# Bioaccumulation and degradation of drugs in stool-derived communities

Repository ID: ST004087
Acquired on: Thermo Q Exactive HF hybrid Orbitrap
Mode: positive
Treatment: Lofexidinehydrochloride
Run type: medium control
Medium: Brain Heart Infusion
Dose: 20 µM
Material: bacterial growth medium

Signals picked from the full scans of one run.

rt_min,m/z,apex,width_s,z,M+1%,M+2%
2.94,234.1084,3.5e6,4,-,-,-
2.94,446.2606,3.5e6,2,-,-,-
2.94,476.1989,3.4e6,2,-,-,-
2.94,361.2196,1.4e6,2,-,-,-
2.94,83.0608,1.3e6,2,-,-,-
2.94,251.1917,1.2e6,2,-,-,-
2.94,95.0607,1.1e6,2,-,-,-
2.94,221.0769,1.0e6,2,-,-,-
2.94,93.0451,1.0e6,2,-,-,-
2.94,404.2502,9.2e5,4,-,-,-
2.94,408.2341,8.9e5,4,-,-,-
2.94,265.2388,8.8e5,4,-,-,-
2.94,290.2074,7.6e5,3,-,-,-
2.94,533.2936,6.2e5,2,-,-,-
2.94,395.2038,4.9e5,2,-,-,-
2.95,457.2769,2.9e6,3,1,19,-
2.95,257.1972,1.8e6,2,-,-,-
2.95,400.2301,1.8e6,2,-,-,-
2.95,675.2832,1.7e6,3,1,32,-
2.95,260.1718,1.6e6,2,-,-,-
2.95,675.3296,1.5e6,2,-,-,-
2.95,252.1342,1.5e6,2,-,-,-
2.95,261.1193,1.4e6,2,-,-,-
2.95,414.2458,1.2e6,2,-,-,-
2.95,695.6728,1.2e6,2,3,108,-
2.95,193.0818,1.1e6,2,-,-,-
2.95,112.0872,9.9e5,4,-,-,-
2.95,427.2301,5.0e5,5,-,-,-
2.95,190.0824,4.2e5,2,-,-,-
2.95,158.0924,3.5e6,2,-,-,-
2.95,336.1403,1.4e6,3,-,-,-
2.95,175.7697,1.4e6,2,-,-,-
2.95,174.4717,1.3e6,2,-,-,-
2.95,322.7083,1.1e6,3,-,-,-
2.95,181.1566,8.4e5,3,-,-,-
2.95,275.1791,7.4e5,4,-,-,-
2.95,388.2303,7.1e5,5,-,-,-
2.95,114.1028,6.6e5,2,-,-,-
2.96,582.3018,1.2e6,3,2,55,-
2.96,174.1349,1.2e6,1,-,-,-
2.96,315.2027,1.1e6,3,-,-,-
2.96,438.7361,8.5e5,3,-,-,-
2.96,241.1295,8.4e5,2,-,-,-
2.96,315.7128,7.9e5,3,-,-,-
2.96,440.2141,7.4e5,2,-,-,-
2.96,95.0495,7.1e5,4,-,-,-
2.97,138.1365,2.5e6,2,-,-,-
2.97,263.0874,2.4e6,2,-,-,-
2.97,293.2184,2.3e6,2,-,-,-
2.97,577.2471,2.1e6,2,-,-,-
2.97,360.2244,1.6e6,4,-,-,-
2.97,147.6137,1.6e6,2,-,-,-
2.97,101.1076,1.2e6,2,-,-,-
2.97,112.0759,9.2e5,2,-,-,-
2.97,258.1871,7.4e5,3,-,-,-
2.97,92.1313,7.3e5,2,-,-,-
2.97,735.3723,5.5e5,2,-,-,-
2.97,292.1138,3.7e5,4,-,-,-
2.97,108.0559,3.7e5,3,-,-,-
2.97,257.2336,4.9e6,2,1,16,-
2.97,490.2146,4.3e6,2,1,21,-
2.97,396.2368,3.7e6,2,2,41,-
2.97,247.6579,3.6e6,3,-,-,-
2.97,494.3087,3.0e6,2,1,29,-
2.97,372.2241,3.0e6,2,-,-,-
2.97,317.1931,2.0e6,3,-,-,-
2.97,146.6143,1.6e6,2,-,-,-
2.97,70.0657,1.5e6,4,-,-,-
2.97,191.0663,1.2e6,3,-,-,-
2.97,669.3512,1.2e6,2,2,69,-
2.97,313.1871,1.2e6,3,-,-,-
2.97,431.2614,9.4e5,3,-,-,-
2.97,329.1935,7.8e5,4,-,-,-
2.97,74.0245,7.7e5,2,-,-,-
2.97,390.2348,7.3e5,3,-,-,-
2.97,102.0916,6.8e5,3,-,-,-
2.97,99.0920,6.6e5,3,-,-,-
2.97,301.1872,6.4e5,2,-,-,-
2.97,384.1881,6.3e5,2,-,-,-
2.97,478.2526,5.7e5,3,-,-,-
2.97,609.2991,5.1e5,3,-,-,-
2.97,82.0655,4.8e5,2,-,-,-
2.97,113.0712,4.7e5,5,-,-,-
2.97,461.2725,4.2e5,3,-,-,-
2.97,71.3127,4.1e5,2,-,-,-
2.98,430.2413,3.8e6,2,1,22,-
2.98,289.1871,3.6e6,2,-,-,-
2.98,231.6229,1.1e6,2,-,-,-
2.98,533.2753,1.0e6,2,-,-,-
2.98,611.3042,8.8e5,2,-,-,-
2.98,298.1822,8.0e5,2,-,-,-
2.98,475.2876,8.0e5,3,-,-,-
2.98,428.2174,6.6e5,2,-,-,-
2.98,207.6267,5.5e5,4,-,-,-
2.98,443.2612,4.3e5,3,-,-,-
2.99,257.1244,2.4e6,4,-,-,-
2.99,391.2011,1.7e6,2,1,32,-
2.99,285.1195,1.3e6,3,-,-,-
2.99,347.2041,1.2e6,2,-,-,-
2.99,493.1775,7.8e5,3,-,-,-
2.99,219.1472,6.2e5,2,-,-,-
2.99,517.2737,6.0e5,5,-,-,-
2.99,425.2623,5.6e5,2,-,-,-
2.99,201.1234,4.3e5,2,-,-,-
2.99,439.9239,4.2e5,2,-,-,-
2.99,321.1406,3.5e6,3,-,-,-
2.99,391.1460,2.2e6,3,-,-,-
2.99,262.1034,2.1e6,3,-,-,-
2.99,260.0532,1.3e6,2,-,-,-
2.99,314.1461,1.2e6,3,-,-,-
2.99,695.3415,9.8e5,2,-,-,-
2.99,402.2341,9.5e5,2,-,-,-
2.99,257.1791,9.2e5,3,-,-,-
2.99,558.3249,8.3e5,2,-,-,-
2.99,477.7508,7.6e5,4,-,-,-
2.99,344.7215,6.8e5,2,-,-,-
2.99,64.0327,6.6e5,2,-,-,-
2.99,213.1347,5.8e5,3,-,-,-
2.99,437.2461,4.8e5,3,-,-,-
2.99,633.3463,4.6e5,2,-,-,-
2.99,408.2091,4.5e5,5,-,-,-
2.99,200.1395,4.2e5,2,-,-,-
2.99,64.0337,3.9e5,2,-,-,-
3.00,347.1928,3.8e6,2,1,13,-
3.00,213.0983,2.7e6,4,-,-,-
3.00,319.1977,2.6e6,3,-,-,-
3.00,222.6557,1.9e6,4,-,-,-
3.00,219.1340,1.9e6,2,-,-,-
3.00,318.1297,1.8e6,3,-,-,-
3.00,375.1988,1.6e6,3,-,-,-
3.00,522.7643,1.6e6,2,2,66,-
3.00,473.2726,1.6e6,3,-,-,-
3.00,221.0769,1.5e6,2,-,-,-
3.00,662.8227,1.4e6,3,2,82,-
3.00,657.3286,1.3e6,3,2,61,-
3.00,578.7963,1.3e6,2,2,54,-
3.00,226.0823,1.0e6,2,-,-,-
3.00,447.2562,9.2e5,5,-,-,-
3.00,534.2523,8.8e5,2,-,-,-
3.00,233.1246,8.0e5,3,-,-,-
3.00,249.0717,7.8e5,2,-,-,-
3.00,291.1743,7.6e5,3,-,-,-
3.00,267.1565,7.0e5,2,-,-,-
3.00,406.1572,6.1e5,2,-,-,-
3.00,458.2360,5.6e5,2,-,-,-
3.00,418.2294,5.4e5,3,-,-,-
3.00,287.1483,5.1e5,2,-,-,-
3.00,549.2476,5.0e5,2,-,-,-
3.00,80.0499,4.5e5,7,-,-,-
3.00,474.2558,4.2e5,2,-,-,-
3.00,503.2819,4.1e5,2,-,-,-
3.00,327.2210,3.7e5,3,-,-,-
3.00,604.2960,3.6e5,3,-,-,-
3.00,331.1975,3.6e5,4,-,-,-
3.01,208.6527,3.7e6,3,2,17,-
3.01,266.1787,3.2e6,2,2,25,-
3.01,251.1666,2.4e6,3,2,22,-
3.01,319.1614,2.2e6,3,-,-,-
3.01,388.2919,1.8e6,4,1,24,-
3.01,194.6496,1.7e6,3,2,24,-
3.01,294.1483,1.5e6,3,-,-,-
3.01,416.2981,1.2e6,3,1,24,-
3.01,489.2669,1.1e6,3,-,-,-
3.01,523.7527,1.1e6,3,2,61,-
3.01,662.3175,1.0e6,3,-,-,-
3.01,230.1683,9.3e5,3,-,-,-
3.01,244.1715,8.2e5,3,-,-,-
3.01,322.1545,7.2e5,2,-,-,-
3.01,376.1463,6.4e5,3,-,-,-
3.01,225.6449,5.9e5,2,-,-,-
3.01,340.1980,5.4e5,3,-,-,-
3.01,445.3135,5.3e5,4,-,-,-
3.01,436.7273,4.4e5,2,-,-,-
3.01,459.3291,4.3e5,3,-,-,-
3.01,588.2935,4.2e5,2,-,-,-
3.01,405.7453,3.8e5,2,2,67,-
3.01,270.1198,2.9e6,3,-,-,-
3.01,333.1884,2.2e6,3,1,12,-
3.01,338.5129,2.1e6,2,3,57,-
3.01,346.2087,1.1e6,5,-,-,-
3.01,163.1078,1.0e6,3,-,-,-
3.01,409.7348,9.3e5,2,2,37,-
3.01,349.2074,9.3e5,2,-,-,-
3.01,263.1610,7.0e5,4,2,40,-
3.01,405.2104,6.9e5,3,-,-,-
3.01,323.2001,6.3e5,2,-,-,-
3.01,287.6727,6.2e5,2,-,-,-
3.01,287.2442,6.1e5,3,-,-,-
3.01,279.6773,5.8e5,3,-,-,-
3.01,429.2458,5.7e5,3,-,-,-
3.01,256.6448,5.3e5,2,-,-,-
3.01,294.6894,5.3e5,3,-,-,-
3.01,418.2049,5.2e5,4,-,-,-
3.01,301.6759,4.7e5,2,-,-,-
3.01,342.1409,4.2e5,2,-,-,-
3.02,377.1305,4.2e6,2,1,15,-
3.02,361.1831,1.9e6,2,-,-,-
3.02,649.8197,1.6e6,3,2,88,-
3.02,467.7412,1.5e6,2,2,43,-
3.02,277.1507,1.4e6,2,-,-,-
3.02,215.6480,1.1e6,2,2,16,-
3.02,473.3448,9.4e5,2,-,-,-
3.02,654.3581,8.6e5,2,-,-,-
3.02,414.2169,8.6e5,4,2,54,-
3.02,360.1988,8.1e5,4,-,-,-
3.02,374.2151,7.8e5,3,-,-,-
3.02,237.1759,7.6e5,2,-,-,-
3.02,315.6879,6.2e5,3,-,-,-
3.02,434.2379,5.8e5,2,-,-,-
3.02,363.1988,5.6e5,2,-,-,-
3.02,525.3151,5.1e5,2,-,-,-
3.02,459.2566,4.7e5,3,-,-,-
3.02,448.2393,3.7e5,3,-,-,-
3.03,387.7127,2.7e6,2,2,40,-
3.03,199.1317,2.2e6,2,2,18,-
3.03,404.2272,1.6e6,2,2,27,-
3.03,205.1184,1.4e6,3,-,-,-
3.03,213.2074,1.2e6,4,-,-,-
3.03,551.2312,1.2e6,2,1,25,-
3.03,271.1039,1.2e6,3,-,-,-
3.03,376.2192,1.0e6,4,-,-,-
3.03,377.2032,9.5e5,2,-,-,-
3.03,526.7728,9.1e5,2,2,55,-
3.03,244.1240,7.3e5,2,-,-,-
3.03,618.3093,7.0e5,3,-,-,-
3.03,298.6849,6.3e5,2,-,-,-
3.03,287.1774,6.3e5,2,-,-,-
3.03,803.3778,5.3e5,2,-,-,-
3.03,483.9299,4.4e5,2,-,-,-
3.03,321.2084,3.9e5,2,-,-,-
3.03,250.1715,3.7e5,2,-,-,-
3.03,98.5944,3.5e5,3,-,-,-
3.04,591.2940,4.5e6,2,2,52,-
3.04,289.1620,3.3e6,2,1,12,25
3.04,290.1460,3.2e6,3,-,-,-
3.04,325.1476,1.6e6,2,2,36,-
3.04,201.6449,1.6e6,3,2,22,-
3.04,374.2763,1.5e6,2,1,16,-
3.04,335.1926,1.3e6,2,1,14,-
3.04,332.1931,9.4e5,4,-,-,-
3.04,273.1737,8.2e5,2,-,-,-
3.04,383.2402,7.0e5,4,1,32,-
3.04,402.2825,6.4e5,3,-,-,-
3.04,258.6790,6.3e5,3,-,-,-
3.04,489.1151,6.2e5,2,-,-,-
3.04,307.2052,5.6e5,2,-,-,-
3.04,391.1939,5.6e5,3,-,-,-
3.04,294.6767,4.9e5,3,-,-,-
3.04,462.2329,4.6e5,2,-,-,-
3.04,287.6811,4.5e5,3,-,-,-
3.04,292.1632,4.2e5,2,-,-,-
3.04,238.1551,4.1e5,3,-,-,-
3.04,322.1876,3.6e5,2,1,32,-
3.04,404.2140,4.0e6,2,1,16,8
3.04,517.3348,3.4e6,2,1,24,-
3.04,518.2655,2.1e6,2,2,53,-
3.04,295.1502,1.1e6,3,1,19,-
3.04,187.6418,1.0e6,3,2,22,-
3.04,237.1635,9.9e5,4,2,21,-
3.04,432.2201,8.9e5,2,1,21,30
3.04,252.1626,8.1e5,3,-,-,-
3.04,319.1727,6.1e5,2,-,-,-
3.04,366.2122,5.4e5,2,2,52,-
3.04,265.6744,4.8e5,4,-,-,-
3.04,419.2132,4.8e5,2,-,-,-
3.04,272.6821,4.6e5,3,-,-,-
3.04,390.2102,4.5e5,3,-,-,-
3.04,309.6947,4.1e5,2,-,-,-
3.04,347.1675,4.0e5,2,-,-,-
3.05,362.2036,1.9e6,3,-,-,-
3.05,266.1660,1.7e6,3,2,23,-
3.05,146.1652,1.5e6,3,-,-,-
3.05,363.1876,1.4e6,3,1,17,-
3.05,380.2029,9.6e5,4,-,-,-
3.05,623.2158,4.8e5,3,-,-,-
3.06,390.1983,1.7e6,2,-,-,-
3.06,173.1341,1.0e6,2,-,-,-
3.06,391.1818,7.1e5,2,-,-,-
3.06,238.1656,7.1e5,3,-,-,-
3.06,377.1667,6.8e5,3,-,-,-
3.06,551.1945,6.2e5,2,-,-,-
3.06,401.2629,5.6e5,2,2,35,-
3.06,252.1692,5.5e5,4,2,33,-
3.06,410.2134,5.2e5,3,-,-,-
3.06,388.7130,4.1e5,3,-,-,-
3.06,349.1720,2.1e6,3,1,16,-
3.06,491.7882,2.0e6,3,2,50,-
3.06,259.6273,1.3e6,3,2,26,-
3.06,300.1975,6.0e5,3,2,44,-
3.06,518.2465,5.5e5,2,-,-,-
3.06,401.8952,5.3e5,3,3,76,-
3.06,515.2636,4.5e5,3,2,63,-
3.06,308.1586,4.0e5,2,-,-,-
3.06,343.8448,3.8e5,2,-,-,-
3.07,328.1942,8.5e5,3,3,56,-
3.07,420.7145,8.2e5,3,2,45,-
3.07,200.6371,5.8e5,3,-,-,-
3.07,587.3092,5.3e5,2,2,78,-
3.07,243.1508,3.8e5,3,-,-,-
3.07,301.6848,3.6e5,6,-,-,-
3.08,151.0353,1.1e6,3,1,10,14
3.08,156.5926,6.4e5,3,-,-,-
3.08,373.1775,4.0e5,2,-,-,-
3.08,484.7803,3.8e5,3,-,-,-
3.08,475.7386,3.7e5,3,2,42,-
3.08,284.1719,5.1e6,5,1,13,-
3.08,142.5896,8.3e5,3,-,-,-
3.08,380.2170,8.1e5,3,2,54,-
3.08,187.6292,7.4e5,3,2,20,-
3.08,201.6324,4.9e5,3,-,-,-
3.08,173.6262,4.8e5,3,-,-,-
3.09,261.0372,4.5e5,2,-,-,-
3.10,166.1137,1.3e6,3,-,-,-
3.10,152.1106,9.0e5,3,2,23,-
3.10,352.1175,8.7e5,3,-,-,-
3.10,346.2451,6.4e5,3,-,-,-
3.10,202.6345,4.7e5,3,-,-,-
3.10,216.6320,4.1e5,3,-,-,-
3.10,477.7727,4.1e5,3,-,-,-
3.11,303.2140,2.5e6,3,1,11,-
3.11,312.1780,4.8e5,5,-,-,-
3.11,376.2557,3.8e5,3,-,-,-
3.11,275.2079,3.4e6,3,1,15,-
3.11,266.6581,1.3e6,2,2,24,-
3.11,412.2304,5.4e5,3,-,-,-
3.12,357.6935,9.1e5,3,2,32,-
3.12,532.3090,5.5e5,2,1,25,-
3.12,362.2400,4.1e5,2,-,-,-
3.13,380.2348,4.0e5,3,2,47,-
3.14,322.1748,6.1e5,5,2,33,-
3.15,426.2228,9.0e5,4,2,41,-
3.15,116.0708,2.3e6,2,-,-,-
3.15,72.0813,1.9e6,3,-,-,-
3.15,118.0654,1.8e6,7,-,-,-
3.16,260.8053,4.4e5,3,3,37,-
3.17,390.7043,2.0e6,3,2,43,-
3.17,84.0812,9.5e5,33,-,-,-
3.17,308.2180,3.6e5,11,-,-,-
3.18,129.1387,4.5e5,15,-,-,-
3.18,74.0969,1.4e6,11,-,-,-
3.19,116.0708,2.6e6,3,-,-,-
3.19,72.0813,2.3e6,5,-,-,-
3.20,86.0604,1.1e6,4,-,-,-
3.23,86.0604,1.1e6,2,-,-,-
3.23,116.0708,2.4e6,3,-,-,-
3.25,203.2231,4.7e5,11,-,-,-
3.26,100.0760,1.1e6,6,-,-,-
3.27,116.0708,2.3e6,6,-,-,-
3.27,60.0449,1.2e6,5,-,-,-
3.28,118.0653,2.1e6,8,-,-,-
3.29,167.0128,8.5e5,15,-,-,-
3.29,214.1017,4.2e5,15,-,-,-
3.30,74.0969,1.4e6,3,-,-,-
3.30,114.0916,1.1e6,18,-,-,-
3.30,125.9864,9.7e5,14,-,-,-
3.31,426.2229,9.3e5,8,2,51,-
3.33,74.0969,1.5e6,4,-,-,-
3.33,86.0604,1.3e6,6,-,-,-
3.34,104.0709,1.4e6,8,-,-,-
3.34,95.0495,7.0e5,22,1,9,-
3.36,232.1196,5.7e5,33,-,-,-
3.36,60.0450,1.2e6,3,-,-,-
3.38,100.0760,1.3e6,5,-,-,-
3.38,61.0402,8.3e5,12,-,-,-
3.38,144.0656,4.4e5,28,-,-,-
3.38,60.0450,1.2e6,2,-,-,-
3.38,214.0998,3.9e5,15,-,-,-
3.39,74.0969,1.6e6,2,-,-,-
3.40,114.0916,1.2e6,6,-,-,-
3.40,214.0802,3.8e5,14,-,-,-
3.41,116.0708,2.6e6,11,-,-,-
3.41,72.0813,2.4e6,10,-,-,-
3.43,118.0654,2.4e6,10,-,-,-
3.43,159.9692,4.3e5,32,-,-,-
3.45,72.0813,2.1e6,3,-,-,-
3.47,60.0449,1.2e6,5,-,-,-
3.50,86.0605,1.1e6,4,-,-,-
3.51,100.0760,1.2e6,4,-,-,-
3.55,118.0654,2.3e6,8,-,-,-
3.55,88.1125,6.2e5,27,-,-,-
3.55,72.0813,2.2e6,5,-,-,-
3.55,61.0402,1.0e6,11,-,-,-
3.58,114.0916,1.2e6,10,-,-,-
3.60,100.0760,1.1e6,7,-,-,-
3.60,537.5356,5.1e5,8,-,-,-
3.61,86.0605,9.1e5,5,-,-,-
3.62,116.0708,1.9e6,4,-,-,-
3.63,118.0654,2.1e6,8,-,-,-
3.63,104.0709,1.2e6,12,-,-,-
3.65,60.0450,1.4e6,3,-,-,-
3.65,61.0402,1.0e6,4,-,-,-
3.66,72.0813,2.2e6,8,-,-,-
3.67,60.0450,1.3e6,2,-,-,-
3.74,100.0760,1.1e6,6,-,-,-
3.75,86.0968,5.1e6,4,-,-,-
3.78,88.1125,7.4e5,13,-,-,-
